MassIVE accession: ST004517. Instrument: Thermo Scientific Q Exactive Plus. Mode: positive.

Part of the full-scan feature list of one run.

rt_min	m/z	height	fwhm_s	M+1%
13.43	155.1425	4.8e5	3	-
13.43	115.0750	4.4e5	3	-
13.44	599.1142	1.2e6	3	-
13.44	642.4405	1.2e6	5	27
13.44	284.3305	4.3e5	13	-
13.45	450.2030	3.8e6	2	26
13.45	235.1688	2.6e6	3	-
13.45	433.1765	2.4e6	2	-
13.45	427.3130	2.1e6	3	-
13.45	271.2262	1.5e6	3	-
13.45	492.3623	1.0e6	6	59
13.45	336.5427	5.4e5	5	57
13.45	204.1379	5.1e5	2	-
13.47	322.2581	4.0e6	3	-
13.47	428.3725	3.1e6	4	31
13.47	327.2135	2.6e6	5	-
13.47	792.5653	1.2e6	3	-
13.47	405.2999	1.2e6	3	-
13.47	470.3492	1.0e6	5	52
13.47	305.2316	9.3e5	3	-
13.47	287.2212	7.0e5	2	-
13.47	480.3070	6.3e5	4	-
13.47	565.3908	5.7e5	5	56
13.48	144.9818	3.6e6	88	-
13.48	748.5396	2.7e6	3	42
13.48	317.2081	2.3e6	3	21
13.48	249.1845	1.8e6	3	17
13.48	277.2157	1.5e6	3	-
13.48	99.0134	7.1e5	21	-
13.49	371.2396	2.4e6	3	21
13.49	586.4148	9.9e5	4	22
13.49	349.2578	8.1e5	3	-
13.49	448.3363	7.5e5	6	54
13.49	414.2266	7.0e5	5	-
13.49	642.4043	5.4e5	4	42
13.49	630.4410	5.3e5	5	-
13.49	716.4770	5.2e5	10	34
13.49	393.2834	4.7e5	4	-
13.49	543.3753	4.7e5	5	71
13.51	454.3364	3.8e6	4	24
13.51	522.3539	3.5e6	3	29
13.51	498.3624	2.6e6	5	23
13.51	542.3884	1.5e6	4	19
13.51	415.2656	1.2e6	4	24
13.51	521.3647	6.5e5	4	51
13.51	459.2919	5.5e5	4	-
13.52	182.9848	3.5e6	7	-
13.52	353.3085	1.8e6	4	-
13.52	141.9582	1.3e6	27	-
13.52	138.9949	7.6e5	8	-
13.52	665.4428	7.3e5	3	-
13.52	454.3877	6.6e5	5	-
13.52	643.4617	6.3e5	3	-
13.52	614.4461	6.0e5	3	-
13.52	804.5651	5.9e5	13	46
13.52	336.2819	5.3e5	3	-
13.52	200.9952	4.5e5	6	-
13.53	621.4166	1.6e6	3	28
13.53	599.4347	1.5e6	3	-
13.53	499.3513	6.9e5	3	53
13.55	577.3904	2.8e6	4	31
13.55	555.4088	2.5e6	3	-
13.55	317.2079	1.7e6	3	-
13.55	500.3585	1.2e6	3	-
13.55	570.4196	8.7e5	3	-
13.55	285.2416	8.2e5	2	-
13.55	477.3387	6.9e5	3	47
13.56	614.4090	2.8e6	5	29
13.56	526.3930	1.4e6	3	31
13.56	394.2026	1.0e6	5	-
13.56	675.4747	5.8e5	5	67
13.56	302.2681	5.1e5	5	-
13.56	455.3258	4.7e5	5	-
13.57	353.1764	2.2e6	5	18
13.57	245.2259	2.2e6	3	-
13.57	651.4266	1.5e6	3	-
13.57	247.2262	1.0e6	2	-
13.57	211.1686	9.4e5	3	-
13.57	193.1581	9.3e5	3	-
13.57	225.1844	9.3e5	4	-
13.57	97.1008	8.4e5	3	-
13.57	107.0699	8.2e5	3	-
13.57	111.1164	8.2e5	4	-
13.57	185.1530	8.1e5	3	-
13.57	179.1426	8.1e5	3	-
13.57	97.4238	6.9e5	4	-
13.57	83.0854	6.5e5	3	-
13.57	199.1686	6.5e5	3	-
13.57	165.1270	6.1e5	3	-
13.57	171.1375	5.9e5	3	-
13.57	707.4528	5.3e5	5	38
13.57	207.1738	5.2e5	3	-
13.57	181.1581	4.7e5	4	-
13.57	656.4566	4.5e5	6	58
13.57	653.4612	4.5e5	6	126
13.57	685.4711	4.5e5	6	-
13.59	482.3673	2.3e6	5	20
13.59	330.2629	1.7e6	3	-
13.59	468.3875	1.6e6	2	-
13.59	478.3466	1.6e6	4	52
